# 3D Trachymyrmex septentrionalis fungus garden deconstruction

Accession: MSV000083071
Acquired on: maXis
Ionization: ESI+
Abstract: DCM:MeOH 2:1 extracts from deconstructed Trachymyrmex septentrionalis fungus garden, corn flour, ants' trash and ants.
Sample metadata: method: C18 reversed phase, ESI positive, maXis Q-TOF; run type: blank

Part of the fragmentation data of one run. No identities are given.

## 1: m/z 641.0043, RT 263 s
{[435.9756,4]  [453.9848,4]  [538.0184,5]  [540.0056,5]  [582.0238,4]  [602.0240,100]  [603.0289,15]  [604.0326,5]  [641.0007,17]}

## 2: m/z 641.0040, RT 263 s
{[455.9879,6]  [538.0160,4]  [542.0084,5]  [562.0144,6]  [582.0060,5]  [602.0225,100]  [603.0260,8]  [604.0111,5]  [641.0068,11]}

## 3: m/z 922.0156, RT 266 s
{[239.0996,6]  [275.1248,6]  [299.1215,6]  [299.1561,7]  [299.9291,8]  [305.2377,5]  [414.7826,6]  [525.1338,6]  [538.9045,6]  [550.6386,6]  [565.9803,8]  [614.7760,6]  [622.0331,10]  [753.0523,6]  [922.0165,100]}

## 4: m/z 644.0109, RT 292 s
{[127.9908,6]  [175.0467,7]  [204.9694,8]  [219.0969,7]  [228.9630,8]  [276.9800,6]  [350.1045,7]  [355.1883,6]  [355.9815,6]  [358.9685,6]  [393.9624,9]  [455.9820,17]  [517.9841,6]  [518.0189,8]  [521.0285,9]  [542.0060,8]  [555.9513,6]  [562.0015,6]  [582.0196,8]  [583.0033,7]  [601.9292,6]  [602.0233,78]  [603.0179,16]  [604.0240,6]  [619.9750,7]  [639.0082,6]  [640.9570,6]  [644.0074,100]}

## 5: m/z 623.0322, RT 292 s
{[287.9478,4]  [289.9416,6]  [331.9533,12]  [333.9508,4]  [351.9591,9]  [353.9546,5]  [393.9706,22]  [395.9650,4]  [413.9745,14]  [415.9718,13]  [455.9865,19]  [457.9837,5]  [475.9926,23]  [477.9893,38]  [478.9860,5]  [540.0065,100]  [541.0076,10]  [558.0171,35]  [623.0316,98]}

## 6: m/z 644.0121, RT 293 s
{[165.0191,5]  [167.9590,9]  [204.9696,9]  [330.9432,6]  [351.9605,10]  [373.9614,6]  [393.9671,5]  [397.0240,6]  [455.9832,8]  [456.0197,6]  [489.9428,6]  [518.0209,7]  [525.0178,6]  [539.0197,7]  [582.0219,10]  [602.0220,69]  [603.0247,14]  [619.9615,6]  [620.2374,5]  [627.0359,5]  [637.9703,6]  [639.9688,5]  [640.9264,7]  [644.0107,100]}

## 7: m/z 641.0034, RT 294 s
{[110.1090,6]  [185.0026,5]  [265.0133,6]  [310.9940,5]  [311.9523,5]  [325.2006,5]  [344.9588,6]  [353.9499,5]  [447.7610,7]  [449.1648,5]  [451.1786,5]  [453.9885,5]  [462.0006,11]  [518.0026,5]  [519.9930,6]  [540.0157,10]  [541.9896,6]  [560.9724,6]  [602.0234,100]  [603.0365,14]  [604.0080,7]  [641.0016,20]}

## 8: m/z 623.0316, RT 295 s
{[125.9933,5]  [269.9381,4]  [287.9476,5]  [289.9425,7]  [290.9280,6]  [291.9391,5]  [331.9539,12]  [333.9475,4]  [351.9604,6]  [353.9542,5]  [373.9626,4]  [393.9711,23]  [395.9663,5]  [413.9774,16]  [415.9738,16]  [455.9867,23]  [457.9840,6]  [475.9935,25]  [477.9893,42]  [478.9914,5]  [540.0062,100]  [541.0073,13]  [558.0166,33]  [623.0320,91]}

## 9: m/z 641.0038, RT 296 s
{[155.0746,5]  [166.0090,4]  [455.9894,6]  [540.0048,4]  [582.0123,9]  [602.0220,100]  [603.0267,8]  [641.0026,18]}

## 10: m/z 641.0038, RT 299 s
{[140.0738,6]  [217.0194,6]  [245.0337,7]  [246.9353,4]  [310.0868,5]  [420.9598,5]  [518.0082,6]  [519.0063,7]  [531.0095,5]  [537.9974,4]  [539.9973,8]  [582.0190,11]  [602.0234,100]  [603.0217,14]  [622.0391,7]  [640.9955,25]}

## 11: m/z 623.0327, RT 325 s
{[125.9937,5]  [269.9369,5]  [287.9473,5]  [289.9439,7]  [290.9265,5]  [291.9362,5]  [329.9585,4]  [331.9547,13]  [333.9503,6]  [351.9595,7]  [353.9556,5]  [373.9635,5]  [393.9697,25]  [395.9660,5]  [413.9756,17]  [415.9721,15]  [455.9890,22]  [457.9823,7]  [475.9937,23]  [477.9895,40]  [478.9908,4]  [540.0067,100]  [541.0087,12]  [558.0175,33]  [559.0185,5]  [623.0314,91]}

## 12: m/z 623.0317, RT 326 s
{[269.9360,5]  [287.9476,5]  [289.9422,7]  [290.9261,4]  [291.9386,5]  [329.9581,4]  [331.9538,14]  [351.9589,9]  [353.9546,5]  [373.9656,5]  [393.9698,24]  [395.9692,5]  [413.9779,15]  [415.9712,16]  [455.9876,24]  [457.9809,6]  [475.9929,26]  [477.9896,43]  [478.9901,5]  [540.0060,100]  [541.0098,12]  [558.0156,37]  [559.0203,4]  [623.0314,98]}

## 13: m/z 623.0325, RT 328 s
{[125.9929,4]  [269.9382,4]  [289.9433,7]  [329.9590,5]  [331.9552,13]  [333.9467,4]  [351.9582,10]  [353.9546,5]  [393.9713,23]  [395.9653,4]  [413.9765,12]  [415.9726,14]  [455.9880,20]  [457.9852,6]  [475.9931,23]  [477.9889,38]  [478.9852,6]  [540.0066,100]  [541.0080,12]  [558.0165,34]  [559.0220,4]  [623.0324,97]}

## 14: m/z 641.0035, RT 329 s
{[180.9216,9]  [257.0268,9]  [331.9517,9]  [458.0115,14]  [538.0017,8]  [562.0222,8]  [582.0082,25]  [602.0275,100]  [603.0269,19]  [637.9816,11]  [640.9987,10]}

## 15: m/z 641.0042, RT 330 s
{[189.9768,13]  [223.0568,14]  [258.1078,18]  [287.0308,13]  [327.2276,19]  [361.1514,19]  [365.1452,13]  [384.9841,14]  [410.1565,14]  [453.3536,13]  [456.0954,13]  [484.9627,13]  [518.0054,20]  [582.0092,16]  [601.9263,24]  [602.0195,100]  [640.9957,21]}

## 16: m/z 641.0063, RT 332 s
{[153.0320,9]  [158.9677,8]  [183.0219,9]  [214.9590,7]  [262.9641,8]  [332.9485,8]  [373.9655,17]  [410.0753,8]  [414.9714,7]  [497.9837,8]  [562.0062,11]  [563.3864,9]  [581.2966,7]  [582.0005,7]  [601.9244,8]  [602.0184,100]  [603.0239,16]  [604.0326,10]  [617.9686,7]  [637.9795,11]}

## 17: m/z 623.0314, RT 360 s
{[287.9472,4]  [289.9436,6]  [290.9269,5]  [291.9382,5]  [331.9538,12]  [333.9509,5]  [351.9606,9]  [353.9568,5]  [373.9626,4]  [393.9706,23]  [395.9669,5]  [413.9773,16]  [415.9731,14]  [455.9875,18]  [457.9822,5]  [475.9932,22]  [477.9888,39]  [478.9873,6]  [540.0059,100]  [541.0104,11]  [558.0167,31]  [623.0322,85]}

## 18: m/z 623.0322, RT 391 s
{[287.9451,4]  [289.9442,7]  [329.9580,4]  [331.9537,13]  [333.9490,4]  [351.9600,10]  [353.9558,6]  [373.9645,6]  [393.9707,22]  [395.9660,5]  [413.9761,17]  [415.9722,14]  [455.9894,23]  [457.9839,7]  [475.9938,26]  [477.9879,43]  [478.9903,6]  [540.0064,98]  [541.0089,12]  [558.0168,37]  [623.0320,100]}

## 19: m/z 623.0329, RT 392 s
{[204.9733,4]  [269.9379,4]  [287.9482,4]  [289.9455,8]  [290.9292,6]  [311.9473,4]  [331.9552,13]  [333.9505,5]  [351.9600,9]  [353.9560,5]  [391.9766,4]  [393.9708,25]  [395.9660,5]  [413.9767,16]  [415.9718,15]  [455.9892,20]  [457.9836,7]  [475.9941,22]  [477.9896,41]  [478.9865,4]  [540.0062,100]  [541.0089,12]  [558.0174,32]  [559.0152,5]  [623.0319,91]}

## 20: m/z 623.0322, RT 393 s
{[269.9368,4]  [287.9485,4]  [289.9438,9]  [290.9290,4]  [291.9377,5]  [331.9530,13]  [333.9481,5]  [351.9585,11]  [353.9566,6]  [373.9668,4]  [393.9700,22]  [395.9656,5]  [413.9771,17]  [415.9719,18]  [455.9872,23]  [457.9829,6]  [475.9937,26]  [477.9894,39]  [478.9839,6]  [540.0068,100]  [541.0079,12]  [558.0173,35]  [623.0324,92]}

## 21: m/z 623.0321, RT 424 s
{[287.9505,6]  [289.9437,7]  [291.9385,5]  [329.9581,5]  [331.9547,15]  [333.9527,4]  [351.9607,8]  [353.9547,7]  [373.9637,4]  [393.9719,22]  [413.9762,16]  [415.9716,14]  [455.9879,22]  [457.9836,8]  [475.9937,21]  [477.9889,38]  [478.9875,4]  [540.0063,100]  [541.0100,12]  [558.0159,32]  [623.0327,86]}

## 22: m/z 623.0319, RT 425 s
{[269.9370,5]  [287.9472,5]  [289.9436,9]  [291.9402,5]  [311.9459,5]  [329.9592,4]  [331.9540,10]  [333.9519,4]  [351.9607,8]  [353.9544,5]  [373.9669,4]  [393.9691,24]  [395.9667,5]  [413.9754,16]  [415.9706,15]  [455.9864,23]  [457.9829,7]  [475.9934,26]  [477.9894,40]  [478.9892,5]  [540.0066,100]  [541.0106,12]  [558.0168,34]  [623.0320,99]}

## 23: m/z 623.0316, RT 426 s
{[269.9392,4]  [287.9483,5]  [289.9425,8]  [290.9248,5]  [329.9585,5]  [331.9549,12]  [351.9623,9]  [353.9561,5]  [393.9699,26]  [395.9657,4]  [413.9766,16]  [415.9714,17]  [455.9865,21]  [457.9831,5]  [475.9930,24]  [477.9885,38]  [478.9846,6]  [540.0054,100]  [541.0071,14]  [558.0166,35]  [559.0190,5]  [623.0323,89]}

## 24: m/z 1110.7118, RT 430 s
{[283.0147,38]  [284.0251,8]  [445.0724,100]  [446.0727,12]  [447.0740,10]  [573.2150,7]  [684.6393,8]  [688.5985,7]  [689.6409,8]  [768.6478,5]  [850.6658,6]  [948.6671,14]  [949.6447,5]  [970.6498,5]  [1110.7070,15]}

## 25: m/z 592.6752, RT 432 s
{[181.1573,5]  [232.9444,5]  [285.3427,11]  [590.6685,8]  [592.6711,100]}

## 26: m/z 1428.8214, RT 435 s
{[205.1120,7]  [216.9122,7]  [261.0130,7]  [261.0436,8]  [439.2163,6]  [666.6176,6]  [680.6619,6]  [682.5462,8]  [682.6349,100]  [683.6398,27]  [684.6307,9]  [938.4678,6]  [941.6990,6]  [943.6774,19]  [1008.3478,7]  [1105.7079,7]  [1204.8961,5]  [1227.1310,6]}

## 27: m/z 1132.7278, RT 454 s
{[184.0722,6]  [216.9234,6]  [265.2451,7]  [277.1113,5]  [282.2845,7]  [284.0226,6]  [445.0619,8]  [565.4947,5]  [650.7812,6]  [692.6735,9]  [710.6625,100]  [711.6652,52]  [712.6684,11]  [987.6266,6]  [1129.7405,5]  [1132.7378,15]}

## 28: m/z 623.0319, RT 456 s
{[289.9431,7]  [291.9383,4]  [311.9473,4]  [329.9561,4]  [331.9547,11]  [351.9608,7]  [353.9563,5]  [393.9711,21]  [413.9773,16]  [415.9724,13]  [455.9884,19]  [457.9843,6]  [475.9938,23]  [477.9885,41]  [540.0068,100]  [541.0078,12]  [558.0187,33]  [623.0310,86]}

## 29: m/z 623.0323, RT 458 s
{[269.9368,5]  [287.9471,5]  [289.9429,8]  [331.9538,12]  [333.9473,4]  [351.9588,9]  [353.9554,5]  [373.9633,4]  [393.9693,25]  [395.9634,4]  [413.9768,18]  [415.9710,15]  [416.9604,4]  [455.9873,23]  [457.9834,7]  [475.9932,23]  [477.9878,38]  [478.9918,5]  [540.0057,100]  [541.0095,13]  [558.0156,38]  [559.0178,4]  [623.0322,94]}

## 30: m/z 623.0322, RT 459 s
{[269.9365,4]  [287.9489,5]  [289.9424,6]  [290.9279,4]  [291.9369,5]  [331.9545,12]  [351.9574,10]  [353.9532,6]  [373.9620,5]  [393.9709,23]  [395.9687,4]  [413.9762,15]  [415.9734,15]  [455.9848,20]  [457.9802,6]  [475.9936,23]  [477.9888,39]  [478.9874,4]  [540.0059,100]  [541.0078,11]  [558.0164,32]  [623.0319,96]}

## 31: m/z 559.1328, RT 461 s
{[142.1591,4]  [147.1148,4]  [149.0494,4]  [202.1138,5]  [212.2432,6]  [223.0684,10]  [224.0662,8]  [225.0506,9]  [226.0457,8]  [226.9503,5]  [227.0345,5]  [265.2416,4]  [268.9775,6]  [283.0519,11]  [285.0152,6]  [286.0136,8]  [293.2213,5]  [298.0842,5]  [299.0602,6]  [301.0539,8]  [301.1666,4]  [301.2111,11]  [303.0288,9]  [355.0674,8]  [357.0650,12]  [358.0657,6]  [373.1021,4]  [559.1285,100]}

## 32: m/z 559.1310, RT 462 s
{[167.0564,1]  [223.0626,5]  [224.0615,3]  [225.0425,8]  [226.0475,3]  [226.0580,3]  [227.0412,5]  [228.0397,1]  [268.0034,1]  [268.9921,2]  [283.0432,1]  [285.0063,2]  [286.0056,2]  [287.0064,3]  [299.0607,7]  [300.0608,5]  [301.0565,10]  [301.2234,1]  [302.0646,2]  [303.0207,1]  [305.0164,1]  [306.0193,1]  [343.0080,1]  [356.0700,2]  [357.0691,3]  [358.0679,2]  [375.0867,1]  [559.1314,100]}

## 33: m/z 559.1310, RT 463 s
{[209.0199,2]  [223.0623,6]  [224.0669,4]  [225.0437,6]  [225.0631,6]  [227.0422,2]  [228.0532,2]  [229.0319,2]  [231.0667,2]  [269.9929,3]  [285.0204,3]  [286.0101,3]  [287.0132,4]  [299.0655,4]  [300.0593,5]  [301.0584,12]  [302.0823,2]  [303.0173,2]  [304.0214,2]  [305.0203,2]  [306.0122,2]  [355.0756,2]  [356.0826,3]  [357.0692,4]  [358.0593,2]  [361.0239,2]  [499.2722,2]  [559.1302,100]}

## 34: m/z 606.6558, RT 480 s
{[95.0893,8]  [140.0678,10]  [169.0534,5]  [184.9756,6]  [239.2396,7]  [249.1175,6]  [267.2675,16]  [323.3353,6]  [324.3618,6]  [353.3972,7]  [354.4079,7]  [590.6629,11]  [606.6547,100]}

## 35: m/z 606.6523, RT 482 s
{[123.1184,7]  [172.9243,7]  [177.1625,7]  [182.1907,7]  [256.0032,7]  [258.1900,6]  [267.2604,11]  [267.9165,6]  [273.1865,7]  [281.8847,6]  [284.3130,8]  [323.3044,7]  [323.3309,12]  [324.3422,6]  [326.3844,6]  [341.0447,6]  [354.3744,9]  [356.3913,6]  [431.9814,6]  [604.6722,10]  [606.6521,100]}

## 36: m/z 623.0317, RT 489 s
{[269.9384,4]  [289.9429,6]  [329.9586,5]  [331.9547,9]  [351.9600,10]  [353.9547,5]  [373.9627,4]  [393.9685,20]  [413.9763,14]  [415.9742,14]  [455.9858,21]  [457.9827,7]  [475.9932,25]  [477.9882,40]  [478.9941,5]  [540.0055,100]  [541.0109,10]  [558.0165,34]  [559.0188,5]  [623.0313,93]}

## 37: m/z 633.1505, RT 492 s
{[223.0650,8]  [224.0643,4]  [225.0452,6]  [226.0460,3]  [227.0423,4]  [285.0129,2]  [286.0113,3]  [287.0077,4]  [299.0624,5]  [300.0627,4]  [301.0595,8]  [302.0626,2]  [303.0216,1]  [304.0238,1]  [305.0148,2]  [355.0715,5]  [356.0710,6]  [357.0683,11]  [358.0685,4]  [359.0267,3]  [359.0660,2]  [360.0344,1]  [361.0262,3]  [371.1031,1]  [373.1003,3]  [375.0805,2]  [431.0877,1]  [633.1499,100]}

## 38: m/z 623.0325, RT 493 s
{[204.9746,4]  [287.9470,4]  [289.9431,7]  [291.9400,4]  [311.9492,4]  [329.9559,4]  [331.9513,13]  [333.9483,5]  [351.9592,11]  [353.9570,6]  [373.9619,4]  [393.9701,22]  [413.9780,13]  [415.9740,13]  [455.9870,20]  [457.9837,7]  [475.9945,20]  [477.9886,45]  [540.0057,100]  [541.0096,17]  [558.0161,29]  [559.0200,5]  [620.7042,5]  [623.0307,97]}

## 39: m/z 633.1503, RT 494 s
{[167.0564,5]  [185.1105,4]  [223.0645,8]  [224.0619,5]  [225.0438,10]  [227.0429,6]  [285.0082,9]  [285.0563,4]  [286.0120,5]  [287.0068,8]  [299.0590,15]  [300.0602,5]  [301.0601,6]  [302.0529,3]  [303.0134,3]  [324.3485,3]  [326.3749,4]  [329.2422,7]  [355.0749,9]  [356.0732,6]  [357.0664,26]  [358.0517,4]  [359.0619,6]  [360.0359,5]  [361.0228,5]  [373.1023,4]  [409.0315,3]  [633.1522,100]}

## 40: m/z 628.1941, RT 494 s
{[149.0441,10]  [167.0573,32]  [223.0617,80]  [224.0642,22]  [225.0469,49]  [227.0402,9]  [267.0001,16]  [268.9879,8]  [281.0518,19]  [285.0086,56]  [286.0056,21]  [287.0062,19]  [297.0803,12]  [299.0605,100]  [300.0622,25]  [303.0210,30]  [304.0235,17]  [341.0159,9]  [355.0664,92]  [356.0735,41]  [357.0750,16]  [359.0301,48]  [360.0280,14]  [362.0273,8]  [371.0999,30]  [373.0861,22]  [374.0787,11]  [625.0305,18]}

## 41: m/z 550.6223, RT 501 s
{[109.1062,6]  [140.1438,5]  [184.8878,8]  [195.0774,5]  [223.0476,6]  [225.0511,5]  [267.2403,10]  [267.2707,24]  [268.2703,7]  [269.2750,5]  [270.3262,7]  [296.3365,32]  [298.3477,6]  [337.2423,6]  [356.3924,7]  [393.9771,5]  [497.3929,6]  [535.6136,6]  [548.6108,12]  [550.6286,100]}

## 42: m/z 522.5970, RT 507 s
{[101.0641,5]  [162.9098,5]  [167.0567,16]  [173.0206,4]  [176.0679,4]  [182.8920,7]  [185.0988,5]  [190.8994,5]  [223.0635,12]  [225.0439,45]  [226.0505,8]  [227.0377,12]  [229.0528,5]  [270.3180,8]  [281.0538,10]  [283.0308,4]  [284.3300,6]  [285.0006,6]  [299.0615,64]  [300.0637,14]  [301.0695,8]  [344.9773,9]  [420.9814,4]  [451.8538,4]  [481.2998,5]  [503.1115,5]  [520.5784,13]  [522.5980,100]}

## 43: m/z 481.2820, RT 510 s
{[122.0454,6]  [124.1171,7]  [169.0828,6]  [177.1662,9]  [184.8901,9]  [225.0428,6]  [254.2759,7]  [283.2620,5]  [328.3676,20]  [329.3585,9]  [367.8165,7]  [439.3026,7]  [442.8414,6]  [481.2838,100]}

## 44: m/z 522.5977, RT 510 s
{[165.1177,5]  [184.8925,16]  [189.0048,4]  [190.0437,5]  [219.1449,5]  [225.0443,6]  [227.0958,6]  [235.0510,6]  [236.1806,5]  [268.2962,4]  [271.3174,8]  [289.1575,4]  [296.3393,6]  [299.1970,5]  [330.8810,4]  [353.2015,5]  [356.3893,5]  [382.3040,4]  [481.2826,22]  [482.2861,9]  [491.0541,6]  [520.5692,12]  [522.5934,100]}

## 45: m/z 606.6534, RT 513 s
{[109.0976,2]  [111.1148,4]  [151.1503,3]  [193.0414,3]  [204.0610,3]  [242.8563,3]  [251.1327,4]  [267.2678,13]  [280.2885,3]  [284.8073,3]  [296.3440,7]  [311.9485,3]  [323.3276,9]  [324.3284,3]  [326.3823,3]  [352.3994,10]  [354.3644,5]  [365.1125,3]  [387.1555,3]  [425.7336,3]  [457.7763,2]  [481.1956,3]  [511.4559,3]  [590.6531,7]  [604.5200,3]  [604.6182,4]  [604.6775,7]  [606.6559,100]}

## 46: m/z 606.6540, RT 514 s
{[107.9669,3]  [108.0916,3]  [146.9442,3]  [163.0619,3]  [184.0754,3]  [203.1104,4]  [267.2651,15]  [271.9573,3]  [296.3290,13]  [297.2089,4]  [297.3383,3]  [300.3315,5]  [304.0001,3]  [312.3383,5]  [323.3260,11]  [324.3500,4]  [325.1536,3]  [326.3763,6]  [329.2629,3]  [340.8365,4]  [352.3913,8]  [354.3763,5]  [367.3104,4]  [428.4400,3]  [590.6539,4]  [591.6734,4]  [604.6626,7]  [606.6525,100]}

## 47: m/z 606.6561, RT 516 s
{[111.1218,3]  [158.9910,3]  [175.1117,3]  [184.8954,7]  [204.0648,3]  [267.2665,14]  [282.2751,3]  [284.3287,6]  [285.0115,4]  [285.3288,4]  [296.3335,7]  [298.3476,4]  [312.3581,3]  [323.3275,13]  [332.9776,5]  [340.4047,5]  [352.3953,9]  [353.3946,4]  [412.4154,3]  [438.7073,5]  [486.9486,3]  [541.4222,3]  [559.4904,3]  [586.4821,3]  [590.6556,7]  [604.6237,3]  [604.6822,10]  [606.6528,100]}

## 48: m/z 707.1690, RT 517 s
{[167.0564,1]  [223.0635,3]  [224.0652,2]  [225.0561,3]  [226.0461,1]  [227.0392,1]  [285.0121,3]  [286.0124,1]  [287.0073,2]  [297.0830,1]  [299.0654,4]  [300.0645,3]  [301.0596,3]  [302.0583,1]  [355.0704,6]  [356.0714,4]  [357.0688,9]  [358.0698,3]  [359.0304,3]  [360.0279,3]  [361.0267,4]  [362.0266,2]  [371.1025,1]  [373.0957,2]  [375.0819,1]  [430.0908,2]  [431.0850,2]  [707.1699,100]}

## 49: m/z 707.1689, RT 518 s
{[167.0562,2]  [223.0640,5]  [224.0652,2]  [225.0452,3]  [225.0598,3]  [226.0461,2]  [227.0410,1]  [285.0094,2]  [286.0095,2]  [287.0101,2]  [299.0624,6]  [300.0625,3]  [301.0616,4]  [302.0616,1]  [355.0709,6]  [356.0711,5]  [357.0680,8]  [358.0684,3]  [359.0303,4]  [360.0298,4]  [361.0244,5]  [362.0273,1]  [372.0995,1]  [373.0964,2]  [374.0921,1]  [375.0790,1]  [431.0845,2]  [707.1691,100]}

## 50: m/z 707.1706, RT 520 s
{[223.0630,7]  [224.0616,7]  [225.0498,4]  [227.0649,2]  [285.0107,5]  [286.0125,3]  [287.0097,5]  [288.0139,3]  [299.0646,19]  [301.0633,5]  [302.0573,4]  [305.0206,3]  [355.0605,6]  [356.0683,9]  [357.0641,11]  [359.0280,3]  [360.0258,4]  [361.0202,4]  [373.0856,5]  [375.0784,4]  [417.0364,3]  [429.0964,3]  [431.0867,4]  [447.1184,3]  [495.2550,6]  [551.3321,3]  [704.6804,2]  [707.1683,100]}

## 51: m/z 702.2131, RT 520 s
{[167.0555,22]  [223.0633,48]  [224.0609,7]  [225.0453,27]  [226.0473,14]  [239.0943,7]  [263.2358,7]  [266.9982,6]  [268.9869,8]  [281.0514,10]  [284.9707,6]  [285.0099,44]  [297.0792,14]  [299.0633,81]  [300.0648,15]  [301.0575,12]  [341.0204,16]  [355.0680,100]  [356.0702,29]  [357.0669,19]  [359.0283,55]  [360.0296,24]  [361.0255,14]  [362.0463,7]  [371.1035,14]  [373.0870,14]  [429.0846,16]  [430.0785,14]}
